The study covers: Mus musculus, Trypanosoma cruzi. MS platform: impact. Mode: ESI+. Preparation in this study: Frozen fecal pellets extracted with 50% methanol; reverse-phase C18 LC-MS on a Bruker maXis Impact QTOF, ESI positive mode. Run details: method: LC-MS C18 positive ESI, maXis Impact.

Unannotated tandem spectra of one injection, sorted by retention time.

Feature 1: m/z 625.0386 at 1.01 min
| m/z | rel. int. |
|---|---|
| 477.9894 | 4 |
| 540.0070 | 10 |
| 558.0170 | 3 |
| 622.0292 | 100 |
| 623.0322 | 17 |

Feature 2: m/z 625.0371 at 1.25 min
| m/z | rel. int. |
|---|---|
| 477.9892 | 4 |
| 540.0061 | 10 |
| 558.0169 | 4 |
| 622.0294 | 100 |
| 623.0319 | 17 |

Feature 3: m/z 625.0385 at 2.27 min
| m/z | rel. int. |
|---|---|
| 477.9903 | 4 |
| 540.0061 | 10 |
| 558.0162 | 4 |
| 622.0294 | 100 |
| 623.0320 | 17 |

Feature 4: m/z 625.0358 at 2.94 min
| m/z | rel. int. |
|---|---|
| 477.9898 | 4 |
| 540.0059 | 10 |
| 558.0159 | 4 |
| 622.0289 | 100 |
| 623.0317 | 17 |

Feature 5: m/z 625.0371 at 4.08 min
| m/z | rel. int. |
|---|---|
| 477.9885 | 4 |
| 540.0064 | 10 |
| 558.0161 | 4 |
| 622.0289 | 100 |
| 623.0316 | 17 |

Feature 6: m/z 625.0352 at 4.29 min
| m/z | rel. int. |
|---|---|
| 477.9898 | 4 |
| 540.0057 | 10 |
| 558.0176 | 4 |
| 622.0289 | 100 |
| 623.0319 | 17 |

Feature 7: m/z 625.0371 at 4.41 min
| m/z | rel. int. |
|---|---|
| 477.9896 | 4 |
| 540.0063 | 10 |
| 558.0170 | 4 |
| 622.0291 | 100 |
| 623.0316 | 18 |

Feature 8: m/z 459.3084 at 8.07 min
| m/z | rel. int. |
|---|---|
| 184.8884 | 8 |
| 252.8768 | 4 |
| 457.3515 | 21 |
| 459.3097 | 100 |

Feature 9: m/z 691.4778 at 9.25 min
| m/z | rel. int. |
|---|---|
| 90.9774 | 6 |
| 158.9653 | 13 |
| 180.1128 | 9 |
| 191.1034 | 14 |
| 200.9542 | 8 |
| 209.1147 | 21 |
| 216.9227 | 25 |
| 218.9233 | 7 |
| 221.1144 | 19 |
| 226.9516 | 48 |
| 235.1309 | 48 |
| 236.1386 | 11 |
| 263.1263 | 100 |
| 264.1302 | 18 |
| 275.2008 | 6 |
| 277.1476 | 7 |
| 281.1377 | 50 |
| 282.1420 | 7 |
| 347.2203 | 6 |
| 349.2358 | 27 |
| 350.2393 | 7 |
| 689.5102 | 12 |

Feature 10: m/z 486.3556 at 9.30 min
| m/z | rel. int. |
|---|---|
| 90.9766 | 5 |
| 158.9612 | 5 |
| 184.8895 | 4 |
| 216.9246 | 7 |
| 226.9533 | 5 |
| 262.1088 | 8 |
| 284.8180 | 4 |
| 374.2310 | 21 |
| 375.2325 | 10 |
| 486.3570 | 100 |

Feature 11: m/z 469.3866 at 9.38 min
| m/z | rel. int. |
|---|---|
| 90.9788 | 6 |
| 129.9878 | 13 |
| 184.8916 | 13 |
| 265.9650 | 5 |
| 467.4371 | 4 |
| 469.3883 | 100 |

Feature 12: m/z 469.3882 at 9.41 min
| m/z | rel. int. |
|---|---|
| 90.9786 | 3 |
| 129.9875 | 10 |
| 158.9640 | 3 |
| 184.8892 | 8 |
| 265.9667 | 2 |
| 469.3885 | 100 |

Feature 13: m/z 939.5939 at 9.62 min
| m/z | rel. int. |
|---|---|
| 158.9636 | 2 |
| 200.9533 | 1 |
| 226.9523 | 12 |
| 362.9283 | 5 |
| 430.9143 | 3 |
| 939.5952 | 100 |

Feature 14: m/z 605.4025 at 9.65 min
| m/z | rel. int. |
|---|---|
| 90.9769 | 7 |
| 129.9878 | 11 |
| 158.9658 | 7 |
| 179.0714 | 4 |
| 184.8884 | 4 |
| 197.0850 | 3 |
| 200.9527 | 10 |
| 207.0630 | 3 |
| 216.9212 | 3 |
| 225.0775 | 19 |
| 226.9531 | 16 |
| 265.9649 | 15 |
| 284.8183 | 3 |
| 336.9080 | 3 |
| 352.8015 | 4 |
| 381.1520 | 4 |
| 382.1597 | 3 |
| 433.2577 | 3 |
| 493.2771 | 16 |
| 494.2789 | 4 |
| 545.3819 | 12 |
| 605.4019 | 100 |

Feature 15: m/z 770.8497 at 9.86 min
| m/z | rel. int. |
|---|---|
| 90.9761 | 6 |
| 158.9650 | 24 |
| 226.9520 | 100 |
| 265.9657 | 10 |
| 294.9411 | 10 |
| 320.8670 | 4 |
| 359.8735 | 3 |
| 362.9281 | 22 |
| 430.9102 | 14 |
| 498.9038 | 6 |
| 627.5336 | 6 |

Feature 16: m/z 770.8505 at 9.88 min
| m/z | rel. int. |
|---|---|
| 90.9782 | 10 |
| 158.9660 | 21 |
| 216.9261 | 3 |
| 226.9525 | 100 |
| 227.9599 | 5 |
| 265.9629 | 11 |
| 294.9418 | 8 |
| 320.8695 | 4 |
| 362.9244 | 19 |
| 430.9150 | 15 |
| 627.5444 | 4 |
| 756.1140 | 3 |

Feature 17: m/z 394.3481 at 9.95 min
| m/z | rel. int. |
|---|---|
| 90.9774 | 11 |
| 129.9892 | 5 |
| 134.0951 | 13 |
| 135.0981 | 2 |
| 158.9632 | 12 |
| 184.8873 | 3 |
| 226.9505 | 2 |
| 323.2659 | 4 |
| 394.3470 | 100 |

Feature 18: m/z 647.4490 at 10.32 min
| m/z | rel. int. |
|---|---|
| 90.9771 | 8 |
| 129.9904 | 7 |
| 158.9649 | 11 |
| 216.9236 | 2 |
| 226.9516 | 15 |
| 243.9391 | 2 |
| 265.9636 | 4 |
| 337.1061 | 3 |
| 423.1943 | 3 |
| 535.3255 | 16 |
| 536.3233 | 6 |
| 647.4491 | 100 |

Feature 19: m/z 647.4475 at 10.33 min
| m/z | rel. int. |
|---|---|
| 90.9773 | 4 |
| 129.9868 | 7 |
| 140.0697 | 3 |
| 158.9651 | 14 |
| 200.9509 | 4 |
| 216.9254 | 8 |
| 218.9212 | 3 |
| 226.9539 | 16 |
| 243.9450 | 4 |
| 252.8750 | 4 |
| 265.9641 | 5 |
| 320.8663 | 3 |
| 337.0992 | 3 |
| 423.1986 | 3 |
| 535.3292 | 17 |
| 536.3243 | 3 |
| 591.3824 | 3 |
| 647.4498 | 100 |

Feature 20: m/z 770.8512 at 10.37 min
| m/z | rel. int. |
|---|---|
| 90.9774 | 9 |
| 129.9917 | 4 |
| 158.9639 | 20 |
| 216.9228 | 3 |
| 226.9523 | 100 |
| 227.9560 | 4 |
| 265.9637 | 12 |
| 294.9405 | 7 |
| 362.9271 | 22 |
| 430.9169 | 16 |

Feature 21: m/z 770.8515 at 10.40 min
| m/z | rel. int. |
|---|---|
| 90.9761 | 5 |
| 158.9655 | 19 |
| 226.9522 | 100 |
| 227.9563 | 5 |
| 265.9644 | 11 |
| 294.9391 | 6 |
| 362.9252 | 18 |
| 430.9140 | 12 |
| 756.1083 | 3 |

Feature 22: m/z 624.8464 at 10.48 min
| m/z | rel. int. |
|---|---|
| 226.9517 | 4 |
| 477.9908 | 3 |
| 540.0035 | 10 |
| 622.0279 | 100 |
| 623.0298 | 16 |

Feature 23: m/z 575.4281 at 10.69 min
| m/z | rel. int. |
|---|---|
| 90.9759 | 5 |
| 129.9878 | 21 |
| 158.9650 | 11 |
| 216.9223 | 6 |
| 226.9538 | 16 |
| 265.9658 | 7 |
| 351.1801 | 6 |
| 463.3041 | 27 |
| 464.3094 | 8 |
| 575.4286 | 100 |

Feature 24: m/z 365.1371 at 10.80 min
| m/z | rel. int. |
|---|---|
| 90.9770 | 100 |
| 158.9653 | 58 |
| 226.9531 | 25 |
| 365.1376 | 33 |

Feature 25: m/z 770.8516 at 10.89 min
| m/z | rel. int. |
|---|---|
| 90.9773 | 4 |
| 158.9644 | 19 |
| 226.9523 | 100 |
| 227.9577 | 4 |
| 265.9624 | 10 |
| 294.9392 | 8 |
| 362.9272 | 20 |
| 430.9142 | 11 |
| 498.9087 | 4 |

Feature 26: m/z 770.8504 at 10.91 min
| m/z | rel. int. |
|---|---|
| 90.9771 | 4 |
| 158.9651 | 14 |
| 226.9522 | 100 |
| 227.9565 | 5 |
| 265.9616 | 8 |
| 294.9406 | 8 |
| 362.9266 | 22 |
| 430.9126 | 13 |
| 498.8988 | 3 |

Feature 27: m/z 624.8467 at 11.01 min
| m/z | rel. int. |
|---|---|
| 216.9244 | 4 |
| 226.9524 | 5 |
| 475.9955 | 3 |
| 477.9889 | 4 |
| 540.0065 | 11 |
| 558.0153 | 4 |
| 622.0288 | 100 |
| 623.0311 | 19 |

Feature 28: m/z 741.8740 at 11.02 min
| m/z | rel. int. |
|---|---|
| 90.9783 | 11 |
| 129.9885 | 22 |
| 158.9662 | 38 |
| 197.9726 | 11 |
| 200.9539 | 5 |
| 226.9524 | 89 |
| 227.9574 | 6 |
| 265.9632 | 100 |
| 266.9612 | 5 |
| 333.9445 | 5 |
| 336.9243 | 6 |
| 362.9243 | 12 |
| 401.9376 | 10 |
| 404.9121 | 5 |
| 430.9160 | 5 |
| 469.9279 | 7 |

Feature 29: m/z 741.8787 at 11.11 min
| m/z | rel. int. |
|---|---|
| 90.9788 | 6 |
| 129.9879 | 29 |
| 158.9629 | 38 |
| 197.9794 | 8 |
| 200.9563 | 9 |
| 226.9518 | 92 |
| 228.9579 | 6 |
| 265.9643 | 100 |
| 266.9640 | 10 |
| 294.9370 | 5 |
| 304.9761 | 6 |
| 333.9535 | 5 |
| 362.9257 | 13 |
| 401.9363 | 14 |
| 469.9258 | 13 |

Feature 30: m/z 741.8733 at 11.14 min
| m/z | rel. int. |
|---|---|
| 90.9784 | 14 |
| 129.9878 | 24 |
| 158.9635 | 29 |
| 197.9739 | 16 |
| 200.9535 | 12 |
| 216.9225 | 6 |
| 226.9539 | 100 |
| 227.9561 | 5 |
| 228.9559 | 5 |
| 242.9260 | 5 |
| 265.9629 | 89 |
| 266.9690 | 7 |
| 294.9413 | 6 |
| 333.9498 | 5 |
| 362.9305 | 10 |
| 401.9367 | 12 |
| 404.9231 | 5 |
| 430.9094 | 8 |
| 469.9275 | 15 |
| 515.8904 | 4 |
| 727.2843 | 5 |

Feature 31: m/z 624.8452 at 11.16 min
| m/z | rel. int. |
|---|---|
| 226.9534 | 6 |
| 540.0054 | 11 |
| 622.0303 | 100 |
| 623.0308 | 15 |

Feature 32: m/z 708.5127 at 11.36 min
| m/z | rel. int. |
|---|---|
| 129.9889 | 6 |
| 158.9651 | 5 |
| 226.9508 | 10 |
| 265.9661 | 7 |
| 439.2053 | 9 |
| 440.2067 | 4 |
| 495.2661 | 48 |
| 496.2695 | 20 |
| 551.2522 | 4 |
| 551.3289 | 86 |
| 552.3356 | 25 |
| 553.3400 | 4 |
| 607.3920 | 100 |
| 608.3965 | 37 |
| 609.3977 | 8 |
| 663.4540 | 86 |
| 664.4558 | 36 |
| 665.4629 | 8 |

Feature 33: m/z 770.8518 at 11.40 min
| m/z | rel. int. |
|---|---|
| 90.9778 | 4 |
| 158.9649 | 17 |
| 226.9519 | 100 |
| 227.9546 | 4 |
| 265.9611 | 6 |
| 294.9413 | 6 |
| 362.9277 | 24 |
| 430.9129 | 13 |
| 498.9034 | 4 |

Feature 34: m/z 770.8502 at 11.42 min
| m/z | rel. int. |
|---|---|
| 90.9777 | 6 |
| 158.9648 | 21 |
| 226.9522 | 100 |
| 227.9557 | 4 |
| 265.9627 | 8 |
| 294.9393 | 7 |
| 362.9273 | 26 |
| 430.9159 | 11 |
| 498.8991 | 3 |

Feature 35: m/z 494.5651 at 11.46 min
| m/z | rel. int. |
|---|---|
| 90.9768 | 37 |
| 158.9646 | 60 |
| 226.9511 | 49 |
| 494.5668 | 100 |

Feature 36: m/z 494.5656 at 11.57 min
| m/z | rel. int. |
|---|---|
| 90.9767 | 45 |
| 158.9657 | 85 |
| 226.9512 | 51 |
| 242.2788 | 4 |
| 494.5675 | 100 |

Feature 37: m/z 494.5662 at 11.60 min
| m/z | rel. int. |
|---|---|
| 90.9770 | 31 |
| 158.9648 | 62 |
| 226.9527 | 50 |
| 494.5649 | 100 |

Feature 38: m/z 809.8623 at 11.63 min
| m/z | rel. int. |
|---|---|
| 90.9760 | 6 |
| 129.9882 | 15 |
| 158.9651 | 25 |
| 197.9778 | 5 |
| 226.9203 | 4 |
| 226.9519 | 79 |
| 227.9544 | 5 |
| 265.9629 | 100 |
| 266.9647 | 4 |
| 294.9437 | 4 |
| 336.9276 | 4 |
| 362.9274 | 18 |
| 401.9360 | 18 |
| 430.9092 | 7 |
| 431.9153 | 4 |
| 469.9250 | 19 |
| 537.9146 | 5 |
| 782.9277 | 5 |
| 794.5335 | 5 |
| 807.5599 | 4 |
| 807.8074 | 4 |
| 808.0594 | 7 |

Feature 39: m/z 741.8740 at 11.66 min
| m/z | rel. int. |
|---|---|
| 90.9779 | 6 |
| 129.9885 | 18 |
| 158.9645 | 18 |
| 197.9757 | 10 |
| 226.9513 | 70 |
| 265.9640 | 100 |
| 266.9652 | 4 |
| 333.9510 | 5 |
| 362.9305 | 10 |
| 401.9377 | 15 |
| 402.9412 | 4 |
| 430.9149 | 8 |
| 469.9270 | 7 |
| 727.3091 | 6 |
| 738.7034 | 5 |
| 738.9048 | 3 |

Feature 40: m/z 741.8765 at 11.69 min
| m/z | rel. int. |
|---|---|
| 90.9774 | 10 |
| 129.9868 | 20 |
| 158.9647 | 28 |
| 197.9751 | 13 |
| 200.9518 | 8 |
| 226.9523 | 100 |
| 265.9629 | 98 |
| 266.9630 | 7 |
| 294.9379 | 4 |
| 304.9672 | 4 |
| 362.9297 | 13 |
| 401.9386 | 19 |
| 430.9110 | 6 |
| 469.9270 | 10 |
| 537.8953 | 3 |
| 738.5040 | 4 |
| 738.6968 | 6 |
| 738.9072 | 5 |

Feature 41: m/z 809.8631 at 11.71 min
| m/z | rel. int. |
|---|---|
| 90.9757 | 5 |
| 129.9875 | 18 |
| 158.9642 | 23 |
| 197.9760 | 8 |
| 226.9529 | 100 |
| 265.9652 | 85 |
| 268.9603 | 3 |
| 294.9379 | 11 |
| 304.9741 | 7 |
| 362.9250 | 16 |
| 401.9384 | 23 |
| 402.9450 | 5 |
| 430.9134 | 10 |
| 469.9240 | 8 |
| 794.3335 | 6 |
| 807.5692 | 4 |
| 807.8262 | 6 |
| 808.0607 | 7 |

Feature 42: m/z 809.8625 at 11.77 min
| m/z | rel. int. |
|---|---|
| 90.9774 | 10 |
| 129.9877 | 13 |
| 158.9638 | 18 |
| 197.9768 | 7 |
| 226.9525 | 100 |
| 227.9569 | 4 |
| 265.9629 | 100 |
| 294.9388 | 11 |
| 333.9469 | 4 |
| 362.9312 | 20 |
| 401.9365 | 23 |
| 430.9177 | 14 |
| 469.9236 | 14 |
| 537.9126 | 4 |
| 794.7465 | 4 |
| 796.8067 | 3 |
| 797.0583 | 4 |
| 807.8144 | 5 |
| 808.0568 | 4 |

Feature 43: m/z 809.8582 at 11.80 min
| m/z | rel. int. |
|---|---|
| 90.9779 | 6 |
| 129.9885 | 14 |
| 158.9653 | 21 |
| 197.9716 | 5 |
| 200.9568 | 3 |
| 226.9516 | 100 |
| 265.9630 | 81 |
| 294.9363 | 9 |
| 304.9672 | 4 |
| 333.9516 | 7 |
| 362.9269 | 16 |
| 401.9387 | 15 |
| 430.9127 | 13 |
| 469.9248 | 12 |
| 498.8966 | 4 |
| 537.9113 | 3 |
| 794.1460 | 4 |
| 794.3323 | 5 |
| 794.5317 | 3 |
| 795.5459 | 3 |

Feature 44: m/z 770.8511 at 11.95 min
| m/z | rel. int. |
|---|---|
| 90.9763 | 5 |
| 158.9646 | 17 |
| 226.9523 | 100 |
| 227.9568 | 4 |
| 265.9634 | 5 |
| 294.9379 | 7 |
| 362.9267 | 25 |
| 430.9164 | 14 |
| 498.9034 | 3 |

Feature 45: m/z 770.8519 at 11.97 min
| m/z | rel. int. |
|---|---|
| 90.9770 | 4 |
| 158.9644 | 20 |
| 226.9525 | 100 |
| 227.9570 | 4 |
| 265.9635 | 4 |
| 294.9414 | 7 |
| 362.9268 | 22 |
| 430.9130 | 13 |

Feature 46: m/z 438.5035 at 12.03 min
| m/z | rel. int. |
|---|---|
| 129.9882 | 12 |
| 371.1616 | 4 |
| 438.5055 | 100 |

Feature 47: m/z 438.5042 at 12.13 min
| m/z | rel. int. |
|---|---|
| 437.2356 | 13 |
| 438.2370 | 4 |
| 438.5038 | 100 |

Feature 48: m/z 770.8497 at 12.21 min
| m/z | rel. int. |
|---|---|
| 90.9772 | 6 |
| 158.9655 | 18 |
| 226.9523 | 100 |
| 227.9561 | 3 |
| 294.9383 | 6 |
| 362.9272 | 23 |
| 430.9149 | 11 |

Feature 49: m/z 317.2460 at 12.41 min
| m/z | rel. int. |
|---|---|
| 105.0340 | 40 |
| 149.0604 | 100 |
| 150.0617 | 8 |
| 190.8755 | 8 |
| 192.9070 | 8 |
| 199.8742 | 6 |
| 208.8837 | 11 |
| 210.9225 | 6 |
| 212.9219 | 6 |
| 216.8631 | 7 |
| 218.8711 | 8 |
| 226.8902 | 9 |
| 230.8906 | 10 |
| 236.8803 | 10 |
| 238.9207 | 6 |
| 244.8602 | 7 |
| 248.9055 | 6 |
| 249.8845 | 7 |
| 252.8860 | 6 |
| 266.9080 | 8 |
| 267.8981 | 9 |
